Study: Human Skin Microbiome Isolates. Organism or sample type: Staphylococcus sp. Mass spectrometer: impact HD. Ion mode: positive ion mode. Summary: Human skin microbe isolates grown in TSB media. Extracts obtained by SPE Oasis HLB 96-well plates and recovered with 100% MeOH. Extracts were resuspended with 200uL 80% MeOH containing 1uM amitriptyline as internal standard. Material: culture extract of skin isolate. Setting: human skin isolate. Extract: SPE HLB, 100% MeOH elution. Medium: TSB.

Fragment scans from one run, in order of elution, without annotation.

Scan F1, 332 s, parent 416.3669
85.0701 2%, 95.0541 3%, 283.2517 44%, 284.2556 12%, 297.2670 100%, 298.2712 27%, 299.2751 2%, 416.3669 9%

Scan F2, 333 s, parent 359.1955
133.0766 16%, 134.0840 4%, 138.9974 65%, 147.0596 5%, 153.0149 39%, 154.0184 5%, 161.0740 13%, 162.0825 35%, 163.0865 7%, 167.0319 4%, 167.0700 4%, 179.0322 6%, 180.0383 6%, 193.0510 8%, 194.0546 4%, 195.0651 100%, 196.0696 10%, 343.1643 21%

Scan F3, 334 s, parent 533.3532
102.0615 7%, 142.0625 3%, 311.2837 50%, 312.2883 10%, 341.2893 2%, 404.2013 3%, 408.3323 5%, 421.2234 8%, 422.2283 3%, 531.3879 5%, 533.3536 100%

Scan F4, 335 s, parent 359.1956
119.0578 4%, 133.0761 11%, 134.0835 5%, 138.9965 59%, 140.0040 9%, 147.0563 6%, 153.0141 35%, 154.0181 5%, 161.0744 14%, 162.0821 35%, 167.0671 7%, 179.0365 6%, 193.0497 9%, 195.0652 100%, 196.0698 19%, 197.0618 8%, 343.1650 17%, 344.1656 7%

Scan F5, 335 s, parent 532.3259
102.0623 7%, 133.0033 7%, 171.0424 5%, 311.2848 100%, 312.2854 28%, 408.3322 6%, 421.2228 15%, 422.2185 6%, 437.1942 10%, 529.3515 8%, 532.3208 23%

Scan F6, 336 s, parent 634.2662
105.0400 4%, 146.9534 4%, 204.0107 24%, 311.2848 100%, 312.2872 23%, 368.3484 14%, 369.3487 5%, 510.2827 34%, 511.2789 21%, 512.2853 5%, 634.2692 29%

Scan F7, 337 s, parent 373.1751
133.0769 15%, 138.9964 43%, 140.0010 8%, 149.0730 13%, 153.0143 37%, 161.0743 20%, 162.0818 22%, 167.0305 7%, 177.0700 7%, 178.0767 15%, 179.0856 18%, 181.0472 9%, 191.0333 8%, 193.0483 7%, 195.0647 100%, 196.0693 18%, 209.0439 8%, 373.1738 30%

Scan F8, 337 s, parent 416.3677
70.0301 2%, 88.0460 4%, 114.0641 6%, 115.0675 2%, 132.0769 78%, 133.0803 9%, 150.0881 7%, 246.9750 2%, 283.2512 6%, 284.2572 4%, 297.2699 4%, 311.2827 100%, 312.2875 24%, 416.3658 32%

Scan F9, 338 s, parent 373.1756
133.0768 13%, 138.9965 49%, 149.0727 19%, 150.0801 9%, 153.0141 32%, 161.0742 21%, 162.0820 26%, 167.0681 10%, 177.0695 10%, 178.0785 18%, 179.0873 13%, 181.0486 7%, 193.0499 7%, 195.0652 100%, 196.0706 13%, 209.0461 8%, 311.2824 8%, 373.1754 36%

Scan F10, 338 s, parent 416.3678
88.0462 3%, 114.0642 5%, 132.0769 68%, 133.0799 5%, 150.0885 6%, 311.2831 100%, 312.2863 24%, 313.2897 3%, 416.3677 22%

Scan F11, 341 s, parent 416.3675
88.0453 4%, 114.0645 11%, 119.0582 3%, 132.0768 89%, 133.0797 5%, 150.0887 6%, 311.2845 100%, 312.2866 33%, 313.2912 4%, 416.3684 26%

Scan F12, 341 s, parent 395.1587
395.1576 100%

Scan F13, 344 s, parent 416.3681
88.0444 2%, 114.0651 7%, 132.0762 93%, 133.0788 9%, 136.9096 3%, 150.0884 5%, 246.9815 3%, 283.2516 5%, 297.2649 4%, 303.0043 3%, 311.2837 100%, 312.2886 19%, 416.3659 33%

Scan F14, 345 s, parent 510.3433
234.0528 20%, 235.0601 4%, 244.0725 3%, 252.0641 7%, 283.2520 3%, 311.2840 100%, 312.2878 27%, 327.1275 8%, 510.3424 3%

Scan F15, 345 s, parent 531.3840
102.0630 1%, 222.0299 1%, 283.2508 1%, 311.2849 15%, 312.2881 3%, 356.3142 1%, 408.3388 1%, 422.2057 1%, 437.1850 3%, 531.3850 100%

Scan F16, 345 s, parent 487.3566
93.0416 3%, 105.0059 1%, 119.0593 2%, 138.9973 1%, 147.0566 3%, 165.0705 2%, 201.1091 1%, 211.0592 11%, 212.0647 3%, 213.0569 1%, 305.1444 1%, 397.2254 1%, 485.1092 6%, 487.3567 100%

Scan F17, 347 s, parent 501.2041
105.0051 16%, 132.0784 5%, 311.2815 5%, 395.1599 26%, 396.1598 6%, 397.1534 5%, 501.2039 100%

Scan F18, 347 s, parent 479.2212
105.0055 89%, 106.0086 8%, 133.0763 10%, 138.9968 35%, 153.0136 18%, 161.0727 8%, 162.0813 13%, 193.0482 10%, 195.0652 100%, 196.0673 17%, 227.0371 7%, 229.0689 12%, 230.0238 14%, 245.0478 73%, 246.0508 10%, 301.1133 22%, 302.1161 10%, 329.1835 5%

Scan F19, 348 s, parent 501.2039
105.0043 7%, 158.9397 6%, 195.0630 5%, 221.1032 5%, 395.1584 18%, 396.1604 8%, 501.2019 100%

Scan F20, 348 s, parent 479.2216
105.0053 91%, 106.0089 8%, 138.9980 23%, 153.0141 12%, 161.0739 11%, 162.0824 13%, 195.0646 100%, 196.0679 18%, 197.0635 5%, 225.0255 6%, 229.0676 12%, 230.0248 10%, 245.0481 44%, 246.0514 10%, 301.1148 18%, 302.1152 9%, 329.1825 7%, 423.1601 5%

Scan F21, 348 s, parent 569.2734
149.0725 4%, 195.0638 3%, 204.1330 2%, 211.0621 11%, 303.0760 7%, 332.0793 3%, 358.1907 5%, 360.1491 3%, 373.1210 2%, 388.1398 2%, 389.1519 8%, 390.1563 2%, 405.1472 7%, 406.1494 2%, 513.2108 10%, 514.2133 4%, 552.2734 3%, 569.2730 100%

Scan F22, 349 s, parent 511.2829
207.1180 13%, 225.1306 3%, 234.0531 100%, 235.0574 20%, 236.0547 5%, 252.0645 35%, 253.0671 6%, 256.2480 3%, 283.2505 4%, 299.1870 6%, 300.1926 7%, 327.1284 25%, 328.1322 8%, 332.1819 6%, 511.2823 9%

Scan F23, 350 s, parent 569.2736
149.0739 4%, 165.0532 4%, 193.0525 4%, 195.0653 6%, 211.0605 11%, 226.9345 4%, 303.0762 12%, 304.0798 5%, 332.0837 7%, 360.1462 5%, 363.1628 4%, 389.1585 4%, 405.1479 6%, 513.2083 7%, 514.2172 4%, 552.2701 9%, 553.2709 4%, 569.2739 100%

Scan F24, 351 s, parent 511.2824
207.1180 20%, 225.1317 3%, 234.0532 100%, 235.0582 33%, 236.0565 5%, 252.0648 43%, 253.0676 9%, 254.0641 3%, 256.2482 6%, 283.2523 6%, 299.1869 6%, 300.1922 7%, 311.2831 3%, 327.1301 27%, 328.1321 6%, 329.1255 3%, 332.1870 5%, 511.2787 15%

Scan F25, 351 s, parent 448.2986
336.1679 19%, 337.1699 8%, 338.1795 7%, 358.1862 3%, 448.2976 100%

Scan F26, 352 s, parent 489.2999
93.0396 9%, 119.0592 16%, 123.0172 4%, 147.0560 13%, 149.0742 9%, 154.9934 8%, 165.0694 42%, 195.0637 9%, 211.0615 100%, 212.0641 16%, 277.2064 4%, 305.1466 6%, 323.0953 5%, 379.1598 15%, 380.1635 5%, 470.3113 4%, 487.3517 22%, 489.2996 8%

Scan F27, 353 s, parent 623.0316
289.9312 6%, 331.9438 11%, 351.9524 7%, 353.9458 5%, 393.9636 22%, 413.9718 16%, 415.9659 13%, 455.9821 18%, 457.9792 6%, 475.9901 20%, 477.9856 37%, 540.0034 100%, 541.0061 9%, 558.0152 33%, 623.0318 100%

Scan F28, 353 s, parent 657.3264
105.0052 21%, 106.0097 2%, 154.9935 1%, 211.0617 7%, 493.2052 1%, 535.2891 1%, 601.2624 6%, 602.2614 3%, 603.2653 1%, 640.3223 6%, 641.3257 3%, 642.3292 1%, 657.3251 100%

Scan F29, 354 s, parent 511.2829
207.1191 10%, 211.1278 5%, 234.0532 100%, 235.0577 18%, 236.0512 5%, 252.0653 30%, 253.0704 5%, 254.0672 3%, 256.2505 10%, 283.2519 14%, 299.1881 4%, 300.1961 6%, 327.1295 20%, 328.1394 4%, 509.2982 3%, 511.2815 18%

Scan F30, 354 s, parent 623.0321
269.9232 4%, 289.9307 7%, 331.9433 11%, 351.9514 8%, 353.9466 4%, 373.9567 5%, 391.9664 4%, 393.9649 20%, 413.9702 14%, 415.9666 15%, 455.9831 19%, 457.9792 6%, 475.9894 22%, 477.9850 38%, 540.0040 100%, 541.0061 9%, 558.0147 32%, 623.0313 90%

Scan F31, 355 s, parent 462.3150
238.0546 1%, 299.0478 1%, 333.1556 1%, 350.1847 14%, 351.1884 4%, 352.2016 3%, 462.3141 100%

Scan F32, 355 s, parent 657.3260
77.0061 1%, 105.0054 24%, 106.0080 2%, 163.0890 1%, 211.0620 6%, 213.0567 2%, 423.1485 1%, 479.2225 1%, 493.1959 1%, 535.2878 1%, 601.2613 5%, 602.2672 2%, 603.2646 1%, 640.3303 6%, 641.3241 2%, 642.3300 1%, 643.3234 1%, 657.3256 100%

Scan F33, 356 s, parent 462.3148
238.0519 1%, 333.1569 1%, 350.1850 14%, 351.1895 3%, 352.2003 2%, 462.3148 100%

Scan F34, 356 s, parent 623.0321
269.9238 4%, 287.9374 4%, 289.9318 6%, 291.9280 4%, 331.9435 10%, 351.9511 8%, 353.9481 4%, 393.9640 20%, 413.9706 13%, 415.9664 13%, 455.9835 18%, 457.9793 6%, 475.9905 19%, 477.9857 35%, 540.0038 95%, 541.0056 9%, 558.0148 30%, 623.0321 100%

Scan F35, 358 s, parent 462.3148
220.0414 1%, 333.1582 1%, 350.1850 14%, 351.1882 3%, 352.2030 1%, 462.3145 100%

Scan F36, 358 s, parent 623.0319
269.9239 5%, 289.9312 6%, 290.9170 4%, 331.9438 10%, 351.9515 9%, 393.9634 19%, 413.9696 14%, 415.9664 14%, 455.9832 19%, 457.9788 5%, 475.9890 21%, 477.9853 35%, 540.0039 100%, 541.0073 9%, 558.0151 32%, 623.0315 100%

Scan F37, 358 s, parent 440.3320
79.0230 2%, 109.0368 16%, 135.0202 3%, 137.0344 8%, 152.0481 88%, 153.0329 9%, 153.0499 12%, 154.0639 13%, 155.0480 3%, 180.0458 100%, 181.0301 28%, 182.0323 3%, 182.0590 6%, 183.0451 5%, 311.2832 41%, 325.3013 7%, 437.1886 3%, 438.1901 6%

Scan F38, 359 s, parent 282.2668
69.0360 50%, 79.0220 31%, 81.0382 44%, 83.0542 100%, 93.0401 48%, 95.0554 80%, 97.0358 77%, 97.0715 78%, 100.0464 57%, 107.0574 58%, 109.0737 43%, 111.0531 52%, 114.0637 52%, 121.0750 66%, 125.0694 39%, 135.0926 98%, 149.1093 44%, 240.2538 49%

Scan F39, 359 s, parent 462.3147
238.0521 1%, 333.1586 1%, 350.1861 13%, 351.1905 3%, 352.1993 1%, 459.3034 1%, 462.3144 100%

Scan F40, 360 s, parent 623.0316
289.9313 6%, 331.9438 9%, 351.9516 7%, 353.9477 4%, 393.9643 19%, 413.9700 11%, 415.9665 13%, 455.9824 16%, 457.9789 6%, 475.9893 19%, 477.9851 31%, 540.0041 94%, 541.0062 9%, 558.0144 29%, 623.0309 100%

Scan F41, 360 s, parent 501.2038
105.0039 5%, 171.0419 6%, 195.0646 4%, 211.0589 11%, 304.2458 8%, 395.1573 41%, 397.1530 4%, 501.2026 100%

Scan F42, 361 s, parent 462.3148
238.0538 1%, 333.1588 1%, 350.1851 11%, 351.1891 3%, 352.1969 1%, 459.3045 1%, 462.3145 100%

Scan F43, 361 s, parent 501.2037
171.0436 18%, 211.0606 36%, 304.2476 24%, 395.1573 55%, 499.2870 17%, 501.2037 100%

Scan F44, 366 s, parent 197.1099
70.0320 18%, 98.0305 50%, 100.0438 7%, 124.0871 22%, 126.0187 5%, 141.1163 16%, 152.0833 8%, 153.0442 10%, 153.1124 4%, 154.0511 100%, 155.0545 9%, 169.1103 19%, 180.0819 7%, 197.1092 35%

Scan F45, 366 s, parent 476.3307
307.0970 2%, 337.0763 1%, 347.1736 1%, 350.1864 5%, 352.1982 1%, 363.1644 2%, 364.2007 5%, 365.1947 2%, 476.3297 100%

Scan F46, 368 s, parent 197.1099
70.0316 15%, 96.0169 5%, 98.0302 64%, 100.0482 5%, 124.0859 26%, 141.1169 10%, 153.0461 10%, 154.0506 100%, 158.0096 5%, 169.1137 23%, 195.0928 8%, 197.1103 26%

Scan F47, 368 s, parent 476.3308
251.0343 1%, 307.0987 2%, 350.1853 7%, 351.1901 2%, 363.1677 2%, 364.2027 8%, 365.2172 1%, 375.1912 1%, 474.3620 2%, 476.3303 100%

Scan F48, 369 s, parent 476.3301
307.0959 3%, 337.0742 2%, 350.1841 3%, 364.2041 7%, 476.3309 100%

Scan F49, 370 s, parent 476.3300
209.1001 3%, 251.0325 3%, 307.0999 3%, 350.1813 5%, 363.1634 3%, 364.2016 7%, 473.2926 3%, 473.3727 2%, 476.3315 100%

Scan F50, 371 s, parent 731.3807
194.9842 3%, 195.0659 1%, 211.0630 2%, 520.2988 5%, 521.3006 2%, 537.3052 1%, 537.4839 1%, 589.5149 3%, 590.5228 1%, 644.0052 1%, 658.3215 1%, 675.3206 4%, 676.3214 1%, 677.3175 1%, 714.3805 4%, 715.3835 2%, 716.3809 1%, 731.3818 100%

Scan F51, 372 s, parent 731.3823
194.9843 1%, 195.0657 1%, 211.0609 2%, 464.2330 1%, 511.1939 1%, 520.2985 6%, 521.3022 2%, 522.2999 1%, 537.2991 1%, 589.5206 1%, 658.3173 1%, 675.3184 4%, 676.3196 2%, 677.3226 1%, 714.3800 7%, 715.3817 3%, 716.3848 1%, 731.3822 100%

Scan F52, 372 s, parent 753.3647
558.2756 1%, 559.2784 1%, 753.3641 100%

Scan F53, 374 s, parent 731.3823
194.9840 2%, 195.0660 2%, 211.0609 2%, 464.2356 1%, 511.1957 1%, 520.2985 6%, 521.3017 3%, 522.3009 1%, 537.2997 1%, 589.5186 2%, 658.3171 1%, 675.3179 4%, 676.3235 2%, 677.3238 1%, 714.3802 7%, 715.3825 3%, 716.3828 1%, 731.3823 100%

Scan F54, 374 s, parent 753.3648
558.2779 1%, 753.3644 100%

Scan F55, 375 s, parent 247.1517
70.0332 9%, 98.0313 11%, 107.0323 13%, 120.0556 22%, 124.0607 100%, 125.0655 5%, 148.0632 38%, 154.0534 16%, 155.0530 6%, 165.0915 4%, 174.1068 5%, 245.1154 5%

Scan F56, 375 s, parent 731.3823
194.9842 4%, 195.0659 2%, 211.0620 2%, 464.2307 1%, 511.1945 1%, 520.3000 9%, 521.3021 2%, 537.3057 1%, 589.5178 4%, 590.5233 2%, 644.0099 2%, 658.3135 1%, 675.3204 4%, 676.3216 2%, 714.3791 8%, 715.3793 3%, 716.3812 2%, 731.3824 100%

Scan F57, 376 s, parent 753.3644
194.9852 2%, 198.9544 1%, 558.2782 2%, 559.2798 1%, 753.3648 100%

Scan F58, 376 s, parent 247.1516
98.0322 5%, 103.0269 4%, 107.0326 9%, 120.0542 17%, 121.0570 4%, 124.0611 100%, 125.0642 5%, 148.0635 15%, 154.0517 11%, 165.0904 6%, 172.0934 7%, 189.0912 5%

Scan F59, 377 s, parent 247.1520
70.0320 10%, 83.0285 5%, 98.0307 13%, 103.0254 6%, 107.0329 14%, 120.0539 24%, 124.0609 100%, 125.0621 12%, 148.0634 25%, 153.0451 5%, 154.0526 14%, 165.0937 12%, 189.0953 8%, 217.1158 6%

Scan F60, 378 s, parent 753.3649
184.0544 6%, 194.9855 19%, 198.9571 4%, 561.4916 6%, 579.5328 4%, 583.4664 4%, 750.3845 5%, 751.3733 4%, 753.3648 100%

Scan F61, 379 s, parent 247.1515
107.0312 6%, 120.0541 29%, 121.0589 6%, 124.0612 100%, 125.0610 7%, 148.0632 33%, 153.0472 5%, 154.0514 14%, 165.0910 8%, 217.1140 5%, 245.0883 4%

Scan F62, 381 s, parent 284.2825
74.0274 3%, 88.0443 12%, 100.0481 3%, 102.0625 6%, 116.0782 2%, 130.0989 2%, 158.1334 2%, 284.2823 100%

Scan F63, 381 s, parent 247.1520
107.0344 7%, 120.0544 13%, 124.0609 100%, 125.0636 4%, 148.0636 22%, 154.0546 11%, 165.0914 4%

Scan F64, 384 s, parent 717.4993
135.0929 1%, 176.9715 2%, 194.9844 58%, 195.9858 2%, 237.2036 1%, 265.2419 2%, 372.3239 2%, 523.4679 10%, 524.4805 4%, 545.4567 2%, 549.4836 3%, 575.5015 14%, 576.5044 8%, 577.5093 2%, 588.3464 2%, 605.3781 5%, 715.3789 1%, 717.5042 100%

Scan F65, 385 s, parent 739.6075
115.0076 5%, 163.9863 5%, 184.0532 7%, 194.9838 11%, 198.9563 12%, 216.9679 4%, 372.3170 5%, 381.2903 100%, 382.2935 24%, 385.2322 8%, 386.2349 3%, 551.4935 3%, 599.4899 3%, 644.0140 27%, 645.0132 7%

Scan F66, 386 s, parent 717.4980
81.0380 2%, 176.9712 2%, 194.9837 67%, 195.9886 3%, 523.4684 17%, 524.4741 6%, 545.4575 3%, 549.4871 3%, 575.5016 24%, 576.5070 10%, 577.5169 2%, 588.3505 1%, 605.3735 3%, 715.4938 1%, 717.5031 100%

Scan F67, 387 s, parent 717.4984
95.0559 2%, 151.1236 2%, 194.9843 76%, 195.9889 3%, 237.2131 2%, 391.2676 2%, 523.4705 18%, 524.4744 5%, 545.4465 3%, 546.4542 2%, 549.4792 3%, 550.4909 2%, 575.4991 25%, 576.5046 8%, 577.5065 4%, 588.3435 2%, 605.3731 4%, 717.5040 100%

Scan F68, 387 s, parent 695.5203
109.0737 7%, 232.0801 16%, 234.0981 10%, 260.0774 37%, 262.0946 18%, 277.1053 35%, 278.0920 21%, 279.0932 6%, 288.0734 17%, 299.2461 9%, 305.1021 93%, 306.0872 64%, 307.0912 12%, 311.2831 8%, 324.0991 15%, 436.2285 6%, 523.4724 100%, 524.4736 53%

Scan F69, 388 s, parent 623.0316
287.9369 5%, 289.9316 6%, 290.9163 4%, 331.9437 12%, 333.9408 5%, 351.9499 8%, 353.9468 5%, 393.9636 24%, 413.9700 15%, 415.9669 14%, 455.9833 20%, 457.9794 6%, 475.9900 23%, 477.9857 40%, 540.0040 100%, 541.0077 8%, 558.0145 33%, 623.0311 100%

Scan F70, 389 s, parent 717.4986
95.0558 2%, 176.9715 2%, 184.0515 3%, 194.9840 65%, 195.9875 2%, 196.9860 1%, 311.2483 2%, 523.4705 13%, 524.4744 4%, 545.4487 2%, 546.4559 1%, 549.4897 3%, 575.5034 19%, 576.5059 6%, 577.5110 2%, 588.3467 2%, 605.3715 3%, 717.5038 100%

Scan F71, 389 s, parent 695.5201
123.0914 9%, 232.0806 14%, 260.0784 41%, 261.0798 8%, 262.0943 21%, 277.1039 38%, 278.0884 26%, 288.0753 22%, 299.2448 13%, 305.1009 75%, 306.0860 90%, 307.0910 13%, 311.2845 8%, 324.0948 12%, 435.2411 8%, 436.2256 13%, 523.4695 100%, 524.4731 45%

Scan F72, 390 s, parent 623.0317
289.9314 7%, 331.9444 11%, 351.9507 10%, 393.9647 21%, 395.9608 5%, 413.9717 13%, 415.9658 12%, 455.9825 18%, 457.9798 6%, 475.9903 20%, 477.9855 37%, 540.0046 94%, 541.0065 8%, 558.0153 31%, 623.0319 100%

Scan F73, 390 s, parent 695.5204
232.0802 14%, 260.0780 27%, 261.0765 7%, 262.0938 20%, 277.1064 31%, 278.0912 21%, 288.0758 24%, 299.2460 6%, 305.1024 67%, 306.0870 94%, 307.0904 17%, 308.0944 7%, 311.2847 9%, 324.0990 7%, 436.2263 8%, 523.4680 100%, 524.4722 40%, 525.4741 9%

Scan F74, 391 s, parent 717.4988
123.0909 2%, 176.9737 2%, 194.9841 70%, 265.2420 2%, 278.1613 2%, 401.1985 2%, 475.2488 2%, 523.4706 14%, 524.4713 4%, 545.4504 3%, 549.4882 2%, 550.4852 2%, 575.5039 21%, 576.5055 9%, 577.5060 3%, 605.3820 5%, 606.3812 2%, 717.5041 100%
